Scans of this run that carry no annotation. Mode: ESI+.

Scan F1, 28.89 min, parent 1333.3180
1006.8111 / 36.98, 1012.8283 / 44.34, 1096.0652 / 67.33, 1221.0304 / 100.00, 1243.1680 / 95.00, 1245.8889 / 33.18, 1274.5613 / 49.96, 1279.8909 / 35.17, 1286.8298 / 40.52, 1315.1663 / 82.98

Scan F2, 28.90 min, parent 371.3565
162.0500 / 51.75, 216.1105 / 44.21, 244.1523 / 100.00, 245.1522 / 62.48, 258.1828 / 55.40, 259.1631 / 45.45, 260.1742 / 67.88, 261.1630 / 46.23, 274.2055 / 49.07, 288.2031 / 56.18

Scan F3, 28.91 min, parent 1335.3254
587.4487 / 27.00, 893.1863 / 14.88, 1045.7827 / 13.72, 1097.7150 / 17.70, 1151.1139 / 23.82, 1276.0898 / 20.76, 1279.3864 / 15.91, 1281.8713 / 20.56, 1299.3265 / 13.60, 1317.0879 / 100.00

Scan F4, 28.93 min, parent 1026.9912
369.2786 / 100.00, 656.6182 / 18.07, 658.5939 / 42.36, 670.6229 / 8.50, 696.6074 / 13.29, 710.6373 / 8.51, 724.6364 / 8.14, 737.6428 / 38.16, 738.6332 / 23.93, 750.6233 / 11.61

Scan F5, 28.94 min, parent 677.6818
310.3510 / 15.64, 369.3030 / 30.44, 370.2432 / 87.35, 371.2198 / 28.66, 617.3227 / 15.26, 619.6592 / 12.62, 641.3113 / 11.40, 659.7061 / 28.83, 660.5726 / 21.22, 661.4320 / 100.00

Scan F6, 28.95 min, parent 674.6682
147.1160 / 5.86, 305.2446 / 100.00, 306.2480 / 70.75, 369.3524 / 13.52, 370.3546 / 17.66

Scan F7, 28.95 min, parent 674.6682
305.2119 / 100.00, 306.2101 / 71.14, 369.4091 / 6.81, 370.3540 / 8.15, 656.4526 / 7.35

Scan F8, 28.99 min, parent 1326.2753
616.4045 / 22.57, 791.4489 / 22.90, 1150.6550 / 28.35, 1214.0631 / 21.59, 1266.4186 / 47.79, 1284.9558 / 31.16, 1290.4995 / 28.30, 1295.9286 / 70.28, 1307.1226 / 30.44, 1308.2474 / 100.00

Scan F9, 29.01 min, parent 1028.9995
369.3308 / 83.45, 370.3536 / 100.00, 371.3262 / 43.04, 658.7714 / 37.35, 659.7932 / 38.70, 660.7309 / 24.95, 738.6419 / 33.54, 739.6666 / 69.87, 740.6490 / 28.03, 998.7320 / 80.62

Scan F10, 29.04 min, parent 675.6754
237.1155 / 9.14, 306.2931 / 12.90, 369.2903 / 39.60, 370.4028 / 100.00, 603.5919 / 8.24, 615.9575 / 11.05, 651.3027 / 10.21, 658.6674 / 32.23, 659.4291 / 13.07, 668.1264 / 8.48

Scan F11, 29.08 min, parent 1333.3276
1204.1493 / 24.75, 1234.2786 / 29.77, 1248.9399 / 36.13, 1274.2079 / 64.16, 1276.5394 / 19.07, 1280.1442 / 28.44, 1288.2687 / 21.70, 1298.6794 / 31.02, 1316.3977 / 100.00, 1317.0781 / 67.26

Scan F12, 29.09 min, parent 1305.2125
1175.2113 / 12.02, 1217.1589 / 20.91, 1243.2135 / 13.50, 1245.2246 / 33.86, 1246.0496 / 11.95, 1247.0195 / 12.91, 1261.3528 / 10.13, 1286.5763 / 42.45, 1287.3654 / 100.00, 1288.0321 / 17.61

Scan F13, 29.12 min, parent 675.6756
305.3210 / 26.92, 306.2526 / 23.02, 307.3052 / 18.51, 369.3816 / 41.84, 545.2827 / 17.04, 587.4879 / 18.94, 613.5409 / 20.64, 615.4319 / 34.53, 657.5272 / 100.00, 658.5434 / 33.15

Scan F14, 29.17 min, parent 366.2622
278.2295 / 13.93, 279.0887 / 16.47, 306.1303 / 38.23, 307.0876 / 25.02, 308.2593 / 20.48, 320.1754 / 11.32, 330.3025 / 13.06, 331.3492 / 14.18, 348.2211 / 100.00, 349.2258 / 93.46

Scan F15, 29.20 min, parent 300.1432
143.9167 / 12.35, 168.0858 / 13.57, 237.2075 / 20.63, 249.2241 / 19.73, 254.0602 / 18.79, 256.1298 / 15.91, 258.0363 / 19.49, 273.3346 / 16.52, 282.0368 / 38.43, 283.1427 / 100.00

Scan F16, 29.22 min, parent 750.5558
663.4227 / 26.76, 664.6571 / 30.27, 665.5533 / 25.66, 690.4454 / 42.40, 691.4712 / 27.74, 692.5045 / 45.97, 714.5712 / 37.99, 715.5300 / 27.08, 732.3980 / 100.00, 733.5327 / 54.52

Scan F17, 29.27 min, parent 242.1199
98.1197 / 7.22, 168.9297 / 21.25, 181.9745 / 100.00, 182.9431 / 6.98, 184.1815 / 8.20, 185.1898 / 7.32, 196.2458 / 12.93, 200.0764 / 16.21, 224.1665 / 63.87, 225.1675 / 28.08

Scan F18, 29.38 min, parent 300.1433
111.9495 / 12.55, 137.0740 / 13.66, 178.9298 / 11.85, 210.2327 / 17.40, 212.2176 / 14.87, 240.1184 / 15.56, 245.1239 / 59.96, 270.1661 / 24.05, 282.3112 / 94.55, 283.2839 / 100.00

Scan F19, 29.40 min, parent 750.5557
589.4631 / 35.25, 663.4822 / 33.73, 665.1669 / 61.43, 690.5596 / 40.73, 691.3566 / 45.41, 692.3878 / 74.52, 715.6929 / 35.19, 731.8632 / 86.56, 732.6173 / 100.00, 733.5273 / 55.25

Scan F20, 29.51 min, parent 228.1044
140.1302 / 19.82, 167.9717 / 27.73, 169.0973 / 25.59, 170.1890 / 36.06, 182.1212 / 41.33, 187.0246 / 34.67, 192.1338 / 27.42, 193.1962 / 26.95, 210.1791 / 100.00, 211.1303 / 78.12

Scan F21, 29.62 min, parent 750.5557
416.2791 / 31.71, 614.3980 / 66.79, 665.3957 / 62.88, 676.3455 / 31.15, 690.4759 / 85.02, 691.4086 / 37.14, 692.5980 / 52.10, 715.5338 / 50.62, 732.4283 / 100.00, 733.3962 / 91.28

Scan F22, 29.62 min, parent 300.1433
114.0658 / 21.80, 156.1862 / 12.01, 172.1840 / 13.99, 174.8653 / 11.57, 195.1250 / 18.33, 240.0034 / 16.06, 282.3218 / 56.74, 283.1192 / 100.00, 283.8412 / 17.02, 300.1441 / 64.60

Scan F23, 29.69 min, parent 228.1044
168.0921 / 42.65, 169.0193 / 35.57, 170.0280 / 74.61, 182.0835 / 41.53, 186.0963 / 23.50, 186.8780 / 35.96, 192.0670 / 75.49, 193.1191 / 53.32, 210.1264 / 90.87, 211.0998 / 100.00

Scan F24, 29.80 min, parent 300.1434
114.0583 / 54.22, 140.0171 / 47.04, 168.1172 / 89.15, 184.0201 / 62.19, 239.2064 / 83.00, 240.0799 / 100.00, 254.2953 / 83.00, 265.1925 / 45.30, 282.3407 / 96.25, 283.3488 / 60.85

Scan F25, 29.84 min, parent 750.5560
614.0491 / 16.54, 615.2127 / 8.01, 665.0190 / 33.11, 690.5922 / 27.29, 691.8080 / 22.11, 692.5285 / 11.29, 715.6413 / 8.18, 732.6252 / 51.27, 733.6001 / 16.37, 750.5652 / 100.00

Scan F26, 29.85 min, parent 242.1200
169.0795 / 27.03, 181.9884 / 100.00, 183.0560 / 31.27, 196.0801 / 23.18, 199.1817 / 9.27, 199.9836 / 26.34, 206.1377 / 12.65, 224.1616 / 77.69, 225.1322 / 34.18, 242.1201 / 14.64

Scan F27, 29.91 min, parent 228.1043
168.0282 / 27.73, 169.0356 / 25.81, 170.0981 / 32.40, 175.1938 / 35.62, 182.0973 / 20.50, 186.0889 / 29.15, 192.1101 / 35.30, 193.0801 / 23.61, 210.1017 / 100.00, 211.1283 / 86.67

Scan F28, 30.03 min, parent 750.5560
633.1217 / 10.86, 665.0212 / 16.59, 665.6919 / 13.11, 690.3216 / 26.73, 691.4424 / 14.55, 692.3450 / 21.48, 714.4446 / 15.44, 732.3432 / 49.24, 733.1028 / 19.37, 750.5656 / 100.00

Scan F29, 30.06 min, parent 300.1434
110.0121 / 38.14, 137.0642 / 45.63, 165.0579 / 55.26, 194.0636 / 57.27, 240.1997 / 51.72, 241.2637 / 30.16, 245.0827 / 41.99, 256.1657 / 53.19, 258.1638 / 29.67, 283.2212 / 100.00

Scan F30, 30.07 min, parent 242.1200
164.1652 / 17.55, 165.1630 / 11.22, 169.0729 / 38.01, 182.0312 / 100.00, 182.9889 / 42.50, 196.2100 / 13.75, 197.0881 / 11.25, 200.0457 / 23.38, 224.1445 / 72.95, 225.1343 / 24.10

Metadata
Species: Homo sapiens
Acquired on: LTQ Velos ETD
Sample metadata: material: cerebrospinal fluid; clinical group: undiagnosed disease patient or family member; method: lipidomics LC-MS/MS positive mode
Study: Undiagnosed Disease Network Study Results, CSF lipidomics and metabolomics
